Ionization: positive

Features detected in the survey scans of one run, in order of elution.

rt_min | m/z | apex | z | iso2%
16.77 | 708.694 | 4.5e1 | - | -
16.77 | 663.649 | 4.4e1 | - | -
16.77 | 614.558 | 3.4e1 | - | -
16.77 | 560.513 | 3.4e1 | - | -
16.77 | 655.592 | 2.9e1 | - | -
16.77 | 766.737 | 2.2e1 | - | -
16.77 | 533.482 | 2.0e1 | - | -
16.78 | 634.618 | 7.2e1 | - | -
16.78 | 427.292 | 3.6e1 | - | -
16.78 | 146.983 | 2.9e1 | - | -
16.78 | 512.513 | 2.9e1 | - | -
16.78 | 673.650 | 2.9e1 | - | -
16.79 | 688.665 | 4.7e1 | - | -
16.79 | 581.580 | 4.3e1 | - | -
16.79 | 586.523 | 3.0e1 | - | -
16.79 | 498.507 | 2.4e1 | - | -
16.79 | 482.464 | 2.1e1 | - | -
16.79 | 541.124 | 7.3e1 | 1 | -
16.79 | 545.473 | 2.6e1 | - | -
16.79 | 520.493 | 2.2e1 | - | -
16.79 | 383.276 | 2.1e1 | - | -
16.80 | 552.545 | 5.7e1 | 1 | -
16.80 | 441.297 | 4.4e1 | - | -
16.80 | 538.165 | 4.2e1 | - | -
16.81 | 650.657 | 5.9e1 | - | -
16.81 | 609.608 | 5.3e1 | - | -
16.81 | 672.639 | 4.2e1 | - | -
16.81 | 540.549 | 4.2e1 | - | -
16.81 | 739.503 | 4.1e1 | - | -
16.82 | 580.578 | 8.3e1 | - | -
16.82 | 538.531 | 5.0e1 | - | -
16.82 | 631.590 | 4.2e1 | - | -
16.82 | 621.434 | 4.1e1 | - | -
16.82 | 549.522 | 2.5e1 | - | -
16.82 | 508.483 | 2.5e1 | - | -
16.82 | 685.625 | 2.2e1 | - | -
16.83 | 604.577 | 7.7e1 | - | -
16.83 | 634.626 | 7.1e1 | - | -
16.83 | 619.599 | 4.3e1 | - | -
16.83 | 567.577 | 3.3e1 | - | -
16.83 | 556.562 | 3.0e1 | - | -
16.83 | 182.192 | 2.6e1 | - | -
16.83 | 822.524 | 2.6e1 | 1 | -
16.83 | 506.469 | 2.3e1 | - | -
16.84 | 658.622 | 5.8e1 | - | -
16.84 | 579.565 | 5.3e1 | - | -
16.84 | 663.662 | 4.1e1 | - | -
16.84 | 628.576 | 3.9e1 | - | -
16.84 | 656.608 | 3.9e1 | - | -
16.84 | 684.644 | 3.3e1 | - | -
16.84 | 597.494 | 2.2e1 | - | -
16.84 | 226.952 | 5.6e1 | - | -
16.84 | 674.649 | 5.5e1 | - | -
16.84 | 550.525 | 5.3e1 | - | -
16.84 | 605.580 | 5.1e1 | - | -
16.84 | 158.967 | 5.0e1 | - | -
16.84 | 273.168 | 4.6e1 | - | -
16.84 | 577.543 | 4.2e1 | - | -
16.84 | 645.608 | 4.1e1 | - | -
16.84 | 673.633 | 4.1e1 | - | -
16.84 | 551.532 | 3.3e1 | - | -
16.84 | 613.541 | 2.4e1 | - | -
16.85 | 596.609 | 7.1e1 | - | -
16.85 | 621.602 | 4.9e1 | - | -
16.85 | 562.528 | 4.7e1 | - | -
16.85 | 574.530 | 4.4e1 | - | -
16.85 | 567.563 | 4.2e1 | - | -
16.85 | 539.539 | 3.8e1 | - | -
16.85 | 712.675 | 2.9e1 | - | -
16.85 | 471.337 | 2.6e1 | - | -
16.85 | 697.646 | 2.6e1 | - | -
16.85 | 304.976 | 2.2e1 | - | -
16.86 | 608.613 | 8.3e1 | - | -
16.86 | 548.522 | 3.9e1 | - | -
16.86 | 657.607 | 3.7e1 | - | -
16.86 | 700.655 | 3.6e1 | - | -
16.86 | 215.130 | 3.4e1 | - | -
16.86 | 537.511 | 3.4e1 | - | -
16.86 | 535.484 | 2.4e1 | - | -
16.87 | 594.588 | 7.6e1 | - | -
16.87 | 716.696 | 3.9e1 | - | -
16.87 | 546.498 | 3.6e1 | - | -
16.87 | 666.586 | 3.5e1 | - | -
16.87 | 671.618 | 3.4e1 | - | -
16.87 | 525.518 | 2.4e1 | - | -
16.88 | 664.654 | 6.8e1 | - | -
16.88 | 593.573 | 4.8e1 | - | -
16.88 | 633.609 | 4.6e1 | - | -
16.88 | 642.592 | 4.1e1 | - | -
16.88 | 701.669 | 3.1e1 | - | -
16.88 | 737.680 | 2.6e1 | - | -
16.88 | 572.520 | 2.4e1 | - | -
16.89 | 610.619 | 6.1e1 | - | -
16.89 | 616.579 | 5.4e1 | - | -
16.89 | 607.591 | 5.4e1 | - | -
16.89 | 589.535 | 4.8e1 | - | -
16.89 | 711.657 | 2.8e1 | - | -
16.89 | 399.310 | 2.4e1 | - | -
16.90 | 636.643 | 8.1e1 | - | -
16.90 | 604.571 | 7.4e1 | - | -
